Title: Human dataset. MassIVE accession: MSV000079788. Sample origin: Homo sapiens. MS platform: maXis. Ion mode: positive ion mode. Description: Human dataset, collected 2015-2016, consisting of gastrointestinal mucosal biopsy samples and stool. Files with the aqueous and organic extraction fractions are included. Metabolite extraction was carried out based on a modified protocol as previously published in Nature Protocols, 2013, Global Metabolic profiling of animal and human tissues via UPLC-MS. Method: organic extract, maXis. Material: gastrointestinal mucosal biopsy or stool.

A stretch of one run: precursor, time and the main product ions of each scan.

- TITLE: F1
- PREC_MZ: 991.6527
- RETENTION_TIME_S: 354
104.1051(382),
184.0704(592),
185.0723(49),
478.3177(292),
479.3211(63),
496.3322(1000),
497.0634(87),
497.3333(936),
498.3337(201),
510.3431(52),
599.4238(56),
991.6486(371)

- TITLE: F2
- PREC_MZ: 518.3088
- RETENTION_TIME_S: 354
104.1042(286),
146.9782(200),
313.2659(191),
459.2371(1000),
460.2398(182),
518.3080(116)

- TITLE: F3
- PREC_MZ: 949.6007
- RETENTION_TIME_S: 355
104.1040(115),
184.0692(221),
478.3167(44),
496.3275(1000),
497.3299(263)

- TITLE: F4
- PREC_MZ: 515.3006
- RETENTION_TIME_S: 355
104.1043(465),
146.9781(201),
313.2656(272),
459.2369(1000),
460.2390(108),
478.3152(107)

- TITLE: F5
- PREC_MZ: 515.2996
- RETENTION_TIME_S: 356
104.1041(423),
146.9776(204),
162.9426(60),
184.0692(69),
313.2652(270),
459.2364(1000),
460.2386(96),
478.3152(99)

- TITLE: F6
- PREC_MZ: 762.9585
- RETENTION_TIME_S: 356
104.1041(494),
184.0692(1000),
185.0724(94),
459.2351(123),
478.3177(85),
485.7618(70),
515.2990(173),
515.8027(122),
518.3074(99),
760.5610(52),
762.9564(51)

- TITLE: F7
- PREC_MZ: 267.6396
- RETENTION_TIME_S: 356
98.9828(177),
104.1033(418),
112.9888(236),
118.9170(469),
120.9299(92),
121.0217(102),
124.9954(259),
130.9974(151),
136.9269(792),
154.9392(184),
158.0398(100),
162.9426(569),
163.0110(130),
166.0604(188),
180.9511(247),
181.0206(108),
184.0693(1000),
185.0700(118),
192.9535(171),
198.9630(254),
208.0004(171),
210.9594(145),
222.0051(94),
226.0125(91),
236.9734(165),
240.0217(177),
240.0925(94),
258.0395(203)

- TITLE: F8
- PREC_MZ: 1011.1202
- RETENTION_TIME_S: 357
104.1041(662),
105.1078(42),
184.0695(44),
459.2363(398),
460.2397(92),
496.3268(113),
510.3438(64),
515.2991(110),
518.3072(1000),
519.3102(186),
762.9568(48),
1011.1171(41)

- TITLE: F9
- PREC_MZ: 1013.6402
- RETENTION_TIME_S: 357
104.1056(457),
184.0722(63),
459.2420(375),
460.2456(104),
496.3336(122),
518.3148(1000),
519.3185(267),
520.3242(55),
1013.6405(113)

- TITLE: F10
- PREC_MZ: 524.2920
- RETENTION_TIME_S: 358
98.9828(73),
135.1148(41),
155.0085(198),
173.0191(121),
184.0715(99),
247.2382(40),
265.2477(87),
339.2852(1000),
340.2892(225),
352.2800(127),
353.2831(42)

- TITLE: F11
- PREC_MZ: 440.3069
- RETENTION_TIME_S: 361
98.9826(810),
124.0149(264),
135.0343(119),
140.0673(101),
141.1609(208),
142.0232(556),
155.0085(1000),
155.1745(137),
156.0121(188),
170.1962(106),
173.0189(669),
174.0205(178),
176.0281(108),
184.0686(208),
190.1239(97),
237.1107(100),
240.1026(101),
266.2795(386),
279.3003(107),
284.2860(169),
298.8826(115),
299.2909(561),
300.2928(232),
301.2941(119),
308.3246(124),
397.2632(376),
398.3163(103),
421.3131(110)

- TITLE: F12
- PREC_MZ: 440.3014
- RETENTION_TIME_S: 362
84.9856(103),
98.9810(1000),
111.1119(98),
123.0834(97),
123.1142(99),
124.0120(229),
136.9248(106),
142.0199(254),
155.0056(394),
173.0170(451),
184.0669(158),
266.2766(616),
267.2787(210),
268.2834(94),
273.0896(103),
284.2833(229),
299.2859(703),
300.2887(91),
301.2965(91),
303.1064(89),
308.3261(139),
339.2135(193),
364.2529(115),
397.2587(735),
398.2631(107),
438.2219(98),
438.2906(207),
440.3000(115)

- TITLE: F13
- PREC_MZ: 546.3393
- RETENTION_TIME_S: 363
104.1035(136),
124.9962(40),
146.9770(127),
184.0683(1000),
185.0712(72),
339.2790(114),
485.2497(75),
486.2510(40),
546.3369(156)

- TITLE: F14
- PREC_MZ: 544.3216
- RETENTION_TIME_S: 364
104.1031(195),
124.9958(151),
146.9777(306),
166.0618(56),
184.0686(1000),
185.0748(70),
207.9939(50),
258.0988(81),
339.2781(332),
340.2826(75),
459.2340(122),
460.2373(53),
475.1987(54),
485.2498(243),
486.2552(74),
528.3312(61),
544.3228(118)

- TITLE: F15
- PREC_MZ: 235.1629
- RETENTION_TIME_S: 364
123.0412(88),
163.0703(113),
177.1245(41),
179.1015(1000),
180.1043(134),
192.0885(46),
219.1315(167),
223.0637(44),
235.1629(763)

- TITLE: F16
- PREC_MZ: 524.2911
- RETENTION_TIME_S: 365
98.9822(85),
124.9981(48),
155.0081(196),
173.0190(127),
184.0710(625),
185.0750(61),
265.2487(98),
339.2850(1000),
340.2879(204),
352.2794(154),
353.2810(41)

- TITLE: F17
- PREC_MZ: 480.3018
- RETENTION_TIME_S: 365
104.1054(220),
124.9984(62),
155.0079(42),
184.0708(265),
265.2505(41),
308.2903(153),
309.2929(41),
339.2850(1000),
340.2882(199)

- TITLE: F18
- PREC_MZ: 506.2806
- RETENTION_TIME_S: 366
104.1049(471),
140.0650(152),
146.9789(224),
184.0714(252),
185.0793(147),
224.0399(95),
224.0607(117),
226.0818(127),
252.0573(122),
252.9809(95),
270.0698(203),
313.2697(299),
339.2167(101),
340.2824(168),
363.2857(137),
365.2648(120),
368.2743(125),
442.2330(169),
445.2599(1000),
446.2656(270),
447.2698(105),
457.1957(124),
460.2417(331),
465.2550(95),
472.1631(129),
475.1941(192),
476.1916(98),
504.3304(117)

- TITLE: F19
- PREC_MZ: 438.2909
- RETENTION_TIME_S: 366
155.0079(75),
266.2806(1000),
267.2841(228),
284.2901(245),
285.2934(59),
364.2555(71),
420.2803(69),
438.2916(104)

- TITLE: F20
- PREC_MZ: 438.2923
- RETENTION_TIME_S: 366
155.0078(59),
266.2808(1000),
267.2833(168),
284.2908(209),
364.2548(52),
420.2803(59),
438.2902(77)

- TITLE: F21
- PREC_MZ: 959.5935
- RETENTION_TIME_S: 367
216.0595(49),
308.2900(46),
339.2847(771),
340.2873(183),
419.2484(73),
462.2903(225),
463.2935(65),
480.3018(1000),
481.3042(245),
482.3517(40)

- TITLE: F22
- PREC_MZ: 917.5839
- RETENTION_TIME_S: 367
216.0598(57),
266.2802(122),
284.2902(97),
308.2907(51),
339.2849(878),
340.2878(204),
419.2495(77),
420.2803(76),
438.2915(589),
439.2938(140),
462.2908(231),
463.2942(51),
480.3016(1000),
481.3036(246),
482.3062(44)

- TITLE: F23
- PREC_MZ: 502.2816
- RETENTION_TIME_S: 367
120.9631(107),
136.9285(63),
145.9937(46),
195.0007(103),
339.2852(311),
340.2884(108),
361.2662(53),
379.2771(95),
441.2314(111),
442.2347(61),
457.1931(88),
459.2411(1000),
460.2444(261),
461.2453(56),
475.2038(196),
476.2091(59),
502.2796(89)

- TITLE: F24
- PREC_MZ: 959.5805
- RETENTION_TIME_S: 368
216.0569(55),
308.2853(65),
339.2801(1000),
340.2831(208),
419.2429(77),
462.2838(263),
463.2869(64),
480.2954(983),
481.2979(242),
482.3003(42)

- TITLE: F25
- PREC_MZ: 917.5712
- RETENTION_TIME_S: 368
155.0060(41),
216.0562(49),
266.2762(125),
284.2860(76),
308.2849(73),
339.2797(1000),
340.2822(201),
419.2422(73),
420.2737(66),
438.2850(562),
439.2872(111),
462.2835(247),
463.2853(48),
480.2946(900),
481.2971(213)

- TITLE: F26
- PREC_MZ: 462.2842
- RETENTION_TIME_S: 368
104.1029(88),
121.0933(82),
145.9915(122),
154.8988(71),
165.0544(100),
176.9870(326),
184.0690(130),
266.2735(69),
270.0754(71),
288.9077(72),
290.2669(72),
294.2671(109),
305.9779(75),
308.2907(146),
310.3044(90),
325.2599(68),
337.2601(101),
360.2109(85),
362.9549(76),
378.2216(99),
399.2125(194),
399.2929(100),
415.4155(68),
417.2246(1000),
418.2290(404),
418.2988(105),
419.2267(125),
460.2596(91)

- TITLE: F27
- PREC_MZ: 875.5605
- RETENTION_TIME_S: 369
155.0056(75),
266.2762(342),
267.2796(56),
284.2867(204),
285.2906(46),
364.2491(60),
420.2735(147),
421.2766(48),
438.2847(1000),
439.2872(260),
440.2911(48)

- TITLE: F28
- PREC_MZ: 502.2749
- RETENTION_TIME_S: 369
120.9617(101),
136.9283(68),
176.9874(57),
194.9975(145),
290.9226(67),
339.2791(357),
340.2812(166),
361.2617(48),
379.2685(79),
441.2237(176),
442.2225(48),
457.1880(110),
459.2338(1000),
460.2364(312),
461.2346(62),
475.1971(243),
476.1986(110),
502.2740(154)

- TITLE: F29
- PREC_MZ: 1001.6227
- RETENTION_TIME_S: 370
104.1038(91),
184.0677(186),
522.3392(1000),
523.3422(266),
524.3440(45)

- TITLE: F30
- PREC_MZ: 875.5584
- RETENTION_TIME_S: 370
155.0037(66),
184.0674(90),
198.0472(62),
266.2760(337),
267.2795(84),
284.2865(228),
285.2900(59),
364.2469(93),
420.2724(176),
421.2771(65),
438.2831(1000),
439.2865(357),
440.2901(50)

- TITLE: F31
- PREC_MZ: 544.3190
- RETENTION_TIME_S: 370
104.1034(190),
146.9763(219),
184.0675(78),
339.2781(178),
340.2818(49),
485.2483(1000),
486.2508(240),
487.2536(46),
544.3196(141)

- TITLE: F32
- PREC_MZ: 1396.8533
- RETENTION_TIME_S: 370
216.0562(43),
339.2777(247),
340.2806(79),
419.2442(45),
438.2834(288),
439.2850(81),
462.2821(210),
463.2863(64),
480.2926(1000),
481.2957(314),
522.3373(248),
523.3421(53)

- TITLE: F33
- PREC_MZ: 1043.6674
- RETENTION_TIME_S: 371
104.1037(116),
184.0680(228),
504.3284(50),
522.3407(1000),
523.3425(316),
524.3446(43),
1043.6707(151)

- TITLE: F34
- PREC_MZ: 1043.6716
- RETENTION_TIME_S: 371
104.1040(192),
184.0688(335),
504.3288(92),
522.3420(1000),
523.3431(551),
524.3447(75),
1043.6721(247)

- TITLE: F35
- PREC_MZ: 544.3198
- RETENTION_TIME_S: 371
104.1034(292),
146.9771(205),
339.2784(163),
485.2484(1000),
486.2509(271),
487.2533(46),
544.3192(165)

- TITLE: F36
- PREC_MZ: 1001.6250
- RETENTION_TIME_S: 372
104.1035(105),
184.0676(186),
480.3294(157),
481.3331(42),
504.3268(43),
522.3388(1000),
523.3427(255),
524.3438(50)

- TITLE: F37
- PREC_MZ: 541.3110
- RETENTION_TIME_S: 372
104.1034(441),
146.9770(169),
184.0679(51),
339.2779(248),
475.1965(48),
485.2486(1000),
486.2515(103),
504.3284(91)

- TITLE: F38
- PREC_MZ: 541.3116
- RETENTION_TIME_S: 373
104.1038(429),
146.9772(205),
184.0676(51),
339.2791(230),
485.2484(1000),
486.2523(104),
504.3283(84)

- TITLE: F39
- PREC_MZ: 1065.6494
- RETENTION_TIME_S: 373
104.1034(482),
184.0670(53),
485.2474(360),
486.2501(112),
522.3403(129),
544.3188(1000),
545.3223(324),
546.3297(59),
1065.6497(125)

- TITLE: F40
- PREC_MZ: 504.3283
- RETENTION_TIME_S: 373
104.1042(107),
128.0769(80),
131.0816(95),
133.0599(113),
137.1259(76),
178.9328(77),
181.0770(69),
184.0644(220),
194.9982(242),
336.2823(74),
339.2791(524),
361.2607(120),
362.2614(144),
363.2792(108),
364.2510(78),
365.2561(78),
366.2454(85),
379.2726(79),
433.2667(73),
441.2223(290),
442.2302(274),
443.2353(161),
444.3127(77),
459.2316(1000),
460.2377(343),
461.2394(170),
502.2763(104),
504.3261(74)

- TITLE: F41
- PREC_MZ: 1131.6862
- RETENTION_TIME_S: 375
98.9819(43),
104.1028(118),
184.0681(1000),
185.0726(97),
339.2788(48),
339.3406(41),
389.2975(80),
496.7628(44),
504.3190(85),
522.3391(606),
523.3408(160),
530.3986(42),
538.1724(41),
610.3530(383),
610.4413(46),
611.3502(129),
611.3929(64),
612.3586(68),
632.3387(130),
666.3765(49),
688.3486(59),
691.3428(42),
808.5658(50),
809.5552(59),
1131.6866(136)

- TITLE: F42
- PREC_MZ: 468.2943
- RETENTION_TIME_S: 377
155.0054(58),
173.0159(41),
296.2860(175),
327.2799(1000),
328.2832(155)

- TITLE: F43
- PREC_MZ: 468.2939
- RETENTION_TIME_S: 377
98.9801(43),
155.0047(48),
296.2848(162),
327.2788(1000),
328.2823(189)

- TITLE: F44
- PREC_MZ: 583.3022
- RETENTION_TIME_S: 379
98.9798(77),
124.9945(52),
155.0043(561),
184.0665(1000),
185.0704(129),
267.2588(45),
317.0525(40),
341.2935(236),
342.2946(84)

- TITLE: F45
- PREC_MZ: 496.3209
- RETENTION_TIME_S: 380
104.1025(193),
124.9955(87),
184.0661(1000),
185.0686(71),
258.0966(58),
292.2878(48),
313.2640(45),
478.3099(62),
496.3189(130)

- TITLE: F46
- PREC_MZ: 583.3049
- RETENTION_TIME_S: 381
98.9804(176),
109.0973(55),
124.9969(41),
155.0054(1000),
184.0673(811),
185.0701(117),
267.2596(97),
317.0525(108),
341.2932(429),
342.2961(84),
421.2584(71),
429.3070(42),
580.3383(47),
581.3398(41)

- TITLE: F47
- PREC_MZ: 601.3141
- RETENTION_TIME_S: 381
155.0053(158),
341.2943(1000),
342.2974(200)

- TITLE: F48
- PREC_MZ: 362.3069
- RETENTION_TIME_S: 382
95.0821(59),
109.0964(53),
123.1126(63),
136.9262(51),
141.1201(55),
308.3202(463),
309.3237(76),
316.9833(46),
326.3311(1000),
327.3340(222),
328.3344(41)

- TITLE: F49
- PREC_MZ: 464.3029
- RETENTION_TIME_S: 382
155.0062(83),
292.2932(1000),
293.2959(194),
310.3026(329),
311.3071(58),
390.2671(86),
446.2919(66),
464.3017(123)

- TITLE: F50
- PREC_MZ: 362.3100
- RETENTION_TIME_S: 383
95.0826(64),
136.9260(46),
141.1239(56),
155.1389(61),
308.3231(425),
309.3249(76),
326.3339(1000),
327.3372(228)

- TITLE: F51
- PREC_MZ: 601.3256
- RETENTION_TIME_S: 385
98.9822(49),
155.0083(180),
184.0703(47),
341.3008(1000),
342.3038(253)
